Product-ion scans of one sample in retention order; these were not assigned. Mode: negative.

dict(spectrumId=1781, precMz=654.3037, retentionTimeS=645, peakList=[(112.9862, 23), (118.9929, 56), (119.9955, 2), (126.9033, 6), (155.0130, 3), (162.9821, 100), (169.0865, 5), (171.1017, 3), (312.2906, 40), (313.2942, 11), (323.2936, 4), (415.2377, 3), (499.3590, 4)])

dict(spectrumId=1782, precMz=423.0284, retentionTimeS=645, peakList=[(365.2876, 100)])

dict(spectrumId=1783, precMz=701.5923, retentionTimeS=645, peakList=[(126.9053, 11), (227.1985, 4), (312.2921, 27), (641.5752, 100), (642.5785, 55), (643.5770, 14)])

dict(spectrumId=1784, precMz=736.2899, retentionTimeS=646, peakList=[(126.9054, 7), (266.2891, 7), (282.2811, 100), (283.2848, 27), (300.2874, 4), (326.2697, 30), (327.2737, 7), (328.2806, 4), (344.2817, 7), (456.1544, 3), (677.4263, 4), (677.4514, 3), (678.6196, 3)])

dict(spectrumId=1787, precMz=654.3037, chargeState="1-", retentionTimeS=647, peakList=[(103.0030, 2), (112.9857, 10), (118.9928, 39), (125.0039, 2), (126.9060, 6), (155.0151, 2), (162.9831, 100), (163.9865, 3), (165.0124, 2), (312.2908, 39), (313.2961, 9), (314.2966, 3), (323.2968, 2), (352.2870, 3), (415.2416, 2), (499.3566, 2), (534.2999, 2), (618.4829, 2)])

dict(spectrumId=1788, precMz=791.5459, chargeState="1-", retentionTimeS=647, peakList=[(126.9053, 52), (135.0301, 14), (791.5452, 100)])

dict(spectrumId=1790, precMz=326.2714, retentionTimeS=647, peakList=[(325.3139, 100)])

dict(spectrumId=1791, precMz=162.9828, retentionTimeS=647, peakList=[(108.0462, 100)])

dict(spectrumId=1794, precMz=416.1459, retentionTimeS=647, peakList=[(416.1486, 100)])

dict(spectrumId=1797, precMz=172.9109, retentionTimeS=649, peakList=[(136.9344, 100)])

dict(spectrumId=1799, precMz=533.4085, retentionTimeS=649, peakList=[(126.9055, 36), (196.8441, 2), (219.0816, 2), (219.0896, 2), (387.2804, 1), (457.3555, 2), (473.3857, 100), (474.0025, 1), (474.1194, 1), (474.3890, 43), (474.4227, 2), (475.3934, 5)])

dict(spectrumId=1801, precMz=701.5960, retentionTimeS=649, peakList=[(126.9041, 15), (218.8302, 3), (255.2361, 7), (312.2893, 31), (319.0918, 4), (476.2771, 3), (496.2807, 4), (537.2394, 4), (641.5748, 100), (642.5755, 55), (643.5764, 13)])

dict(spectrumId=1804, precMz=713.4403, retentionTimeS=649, peakList=[(126.9046, 71), (711.4133, 25), (713.4394, 100)])

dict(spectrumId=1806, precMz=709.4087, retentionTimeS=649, peakList=[(126.9051, 78), (709.4125, 100)])

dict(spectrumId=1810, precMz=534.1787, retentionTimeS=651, peakList=[(126.9056, 43), (196.8441, 3), (198.8416, 3), (219.0874, 3), (387.2676, 2), (387.2755, 1), (457.3571, 1), (473.3866, 100), (474.3354, 1), (474.3881, 42), (475.3404, 2), (475.3882, 14), (476.3857, 3)])

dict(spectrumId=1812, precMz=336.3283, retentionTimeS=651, peakList=[(256.9765, 10), (336.3282, 100)])

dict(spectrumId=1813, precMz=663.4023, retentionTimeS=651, peakList=[(126.9045, 44), (253.2132, 9), (255.2311, 21), (312.2925, 9), (363.1823, 35), (364.1876, 12), (531.3755, 22), (532.3739, 13), (601.4550, 43), (602.4454, 24), (617.4852, 100), (618.4893, 54), (619.4829, 19), (663.4067, 58)])

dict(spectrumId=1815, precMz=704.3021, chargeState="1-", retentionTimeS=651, peakList=[(126.9045, 18), (255.2357, 11), (312.2893, 51), (313.2951, 10), (409.0147, 7), (641.5702, 21), (642.5760, 100), (643.5741, 57), (644.5789, 12), (702.5350, 9)])

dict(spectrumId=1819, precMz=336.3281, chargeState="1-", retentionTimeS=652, peakList=[(336.3285, 100)])

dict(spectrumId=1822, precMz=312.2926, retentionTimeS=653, peakList=[(264.2687, 22), (312.2930, 100)])

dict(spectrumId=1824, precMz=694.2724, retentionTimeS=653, peakList=[(126.9051, 100), (676.4672, 40), (677.4414, 39)])

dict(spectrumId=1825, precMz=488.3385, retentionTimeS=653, peakList=[(166.0506, 50), (192.0295, 44), (193.0361, 16), (488.3391, 100)])

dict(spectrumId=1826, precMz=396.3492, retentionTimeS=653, peakList=[(336.3278, 100)])

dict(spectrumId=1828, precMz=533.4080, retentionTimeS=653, peakList=[(126.9057, 6), (219.0864, 2), (323.2924, 1), (387.2770, 2), (457.3531, 2), (469.2298, 1), (473.3862, 100), (473.4197, 1), (474.3895, 39), (475.3858, 7), (533.4034, 2)])

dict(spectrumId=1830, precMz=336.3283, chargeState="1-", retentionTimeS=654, peakList=[(336.2893, 5), (336.3278, 100)])

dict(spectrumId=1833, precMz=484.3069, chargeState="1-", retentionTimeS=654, peakList=[(173.0787, 100), (437.4334, 79)])

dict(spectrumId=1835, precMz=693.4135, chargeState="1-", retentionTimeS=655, peakList=[(126.9041, 30), (407.2625, 15), (693.4177, 100)])

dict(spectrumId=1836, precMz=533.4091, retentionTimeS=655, peakList=[(126.9063, 5), (362.7073, 1), (387.2798, 2), (457.3443, 2), (457.3585, 1), (473.3862, 100), (473.4258, 1), (474.3437, 1), (474.3893, 41), (475.3931, 6)])

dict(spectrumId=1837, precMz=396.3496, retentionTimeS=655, peakList=[(395.3516, 100), (395.3899, 91)])

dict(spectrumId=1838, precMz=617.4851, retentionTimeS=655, peakList=[(126.9052, 20), (281.2504, 9), (363.1862, 91), (364.1903, 15), (531.3723, 56), (532.3741, 23), (533.3660, 10), (601.4281, 12), (601.4506, 100), (602.4551, 37), (603.4494, 19), (617.4886, 34)])

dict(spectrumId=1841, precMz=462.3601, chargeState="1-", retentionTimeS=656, peakList=[(110.0253, 2), (112.0410, 90), (113.0438, 3), (122.0621, 4), (124.0413, 16), (138.0583, 1), (140.0730, 5), (166.0516, 85), (167.0565, 5), (175.0766, 2), (183.9501, 2), (184.0626, 81), (185.0660, 8), (390.3432, 2), (419.3586, 1), (462.3604, 100)])

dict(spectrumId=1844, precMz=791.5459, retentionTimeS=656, peakList=[(126.9058, 41), (179.0543, 8), (281.2509, 9), (462.3560, 25), (791.5468, 100)])

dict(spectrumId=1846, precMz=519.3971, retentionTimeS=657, peakList=[(126.9055, 5), (139.0390, 7), (357.2810, 5), (457.3514, 6), (473.3851, 100), (474.3872, 29), (475.3828, 18)])

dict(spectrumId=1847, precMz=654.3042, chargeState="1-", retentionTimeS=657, peakList=[(105.0158, 3), (112.9855, 5), (115.0173, 4), (118.9932, 5), (125.0252, 2), (126.9057, 2), (145.0290, 8), (162.9829, 9), (168.9884, 2), (171.0087, 3), (189.0180, 15), (254.9627, 2), (312.2917, 100), (313.2945, 24), (360.2893, 2), (484.2655, 2), (484.3065, 37), (485.3143, 6)])

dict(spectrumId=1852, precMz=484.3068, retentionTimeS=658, peakList=[(484.2149, 100)])

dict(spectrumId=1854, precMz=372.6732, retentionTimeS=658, peakList=[(295.0514, 100)])

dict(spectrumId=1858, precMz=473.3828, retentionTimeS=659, peakList=[(219.0872, 7), (387.2775, 11), (457.3546, 8), (457.3623, 9), (458.3560, 6), (473.3865, 100)])

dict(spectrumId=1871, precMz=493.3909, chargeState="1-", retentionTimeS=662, peakList=[(111.0458, 20), (255.2326, 24), (363.1864, 100), (433.2650, 97)])

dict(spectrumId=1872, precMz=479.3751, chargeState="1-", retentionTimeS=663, peakList=[(126.9058, 100)])

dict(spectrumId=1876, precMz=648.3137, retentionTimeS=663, peakList=[(126.9047, 100)])

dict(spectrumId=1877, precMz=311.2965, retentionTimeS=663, peakList=[(311.1695, 5), (311.2967, 100)])

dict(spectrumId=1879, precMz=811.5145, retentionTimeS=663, peakList=[(126.9047, 100), (255.2329, 27), (281.2444, 25), (811.5132, 99)])

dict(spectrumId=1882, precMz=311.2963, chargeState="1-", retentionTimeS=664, peakList=[(232.0156, 1), (311.2961, 100)])

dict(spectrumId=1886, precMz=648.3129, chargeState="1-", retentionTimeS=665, peakList=[(100.0063, 57), (126.9060, 100)])

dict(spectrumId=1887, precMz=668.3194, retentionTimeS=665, peakList=[(126.9054, 26), (174.8408, 30), (216.8335, 41), (218.8323, 100), (246.9981, 12), (311.2949, 50), (312.2889, 26), (312.2948, 23), (606.5501, 15)])

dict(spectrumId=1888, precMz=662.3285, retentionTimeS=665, peakList=[(126.9055, 34), (170.8470, 9), (214.8342, 45), (363.1856, 44), (364.1904, 8), (531.3752, 43), (532.3779, 15), (601.4490, 42), (602.4598, 10), (603.4561, 11), (617.4803, 100), (618.4833, 42)])

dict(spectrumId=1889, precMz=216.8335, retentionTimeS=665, peakList=[(172.8426, 100)])

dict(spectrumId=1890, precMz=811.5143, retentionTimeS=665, peakList=[(126.9056, 100), (161.0989, 18), (253.0957, 13), (311.2971, 25), (811.5134, 76)])

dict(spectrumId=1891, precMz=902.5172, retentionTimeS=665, peakList=[(126.9050, 100), (127.0016, 24), (441.1295, 16), (617.4579, 25), (902.5186, 51)])

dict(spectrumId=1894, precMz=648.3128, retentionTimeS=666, peakList=[(126.9049, 34), (311.2973, 100), (611.2734, 40)])

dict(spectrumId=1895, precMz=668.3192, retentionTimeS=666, peakList=[(126.9058, 23), (172.8427, 20), (174.8439, 15), (216.8329, 44), (218.8299, 100), (236.8421, 14), (311.2938, 42), (337.3148, 47), (366.1841, 20), (620.4861, 17)])

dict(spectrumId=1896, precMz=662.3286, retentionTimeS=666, peakList=[(126.9043, 19), (170.8479, 15), (172.8452, 9), (214.8366, 38), (312.2981, 8), (363.1831, 33), (531.3721, 55), (532.3771, 15), (601.4542, 72), (602.4547, 22), (617.4830, 100), (618.4878, 50)])

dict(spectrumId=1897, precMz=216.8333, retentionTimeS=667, peakList=[(126.9049, 71), (172.8416, 100)])

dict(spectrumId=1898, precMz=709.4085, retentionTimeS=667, peakList=[(126.9061, 21), (255.2260, 14), (262.8247, 20), (475.3762, 14), (664.6268, 13), (677.3832, 100), (678.3876, 36)])

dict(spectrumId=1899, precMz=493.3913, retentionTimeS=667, peakList=[(363.1855, 100), (433.2645, 77)])

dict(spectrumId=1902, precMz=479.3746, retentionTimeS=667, peakList=[(391.2564, 100)])

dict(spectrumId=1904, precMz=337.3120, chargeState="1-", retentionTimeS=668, peakList=[(289.5135, 2), (337.3127, 100)])

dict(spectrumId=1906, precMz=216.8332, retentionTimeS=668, peakList=[(172.8439, 100)])

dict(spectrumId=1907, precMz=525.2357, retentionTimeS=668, peakList=[(389.2368, 12), (525.2371, 100)])

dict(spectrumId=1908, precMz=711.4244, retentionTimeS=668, peakList=[(127.0018, 12), (262.8215, 13), (361.1035, 25), (677.3801, 24), (678.3885, 16), (711.4210, 100)])

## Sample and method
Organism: Asparagopsis taxiformis
Mass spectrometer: Bruker timsTOF
Study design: Seasonal survey of the red alga Asparagopsis taxiformis at Mediterranean sites, linking metabolite profiles to season and seawater temperature. Extracts of gametophytes were separated into crude and vacuum liquid chromatography fractions and profiled by LC-MS/MS.
Preparation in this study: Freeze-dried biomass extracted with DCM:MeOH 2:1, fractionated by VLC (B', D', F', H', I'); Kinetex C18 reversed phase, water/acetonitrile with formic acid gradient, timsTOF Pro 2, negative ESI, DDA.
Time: Spring
Sampling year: 2023
Material: gametophyte thalli
Study: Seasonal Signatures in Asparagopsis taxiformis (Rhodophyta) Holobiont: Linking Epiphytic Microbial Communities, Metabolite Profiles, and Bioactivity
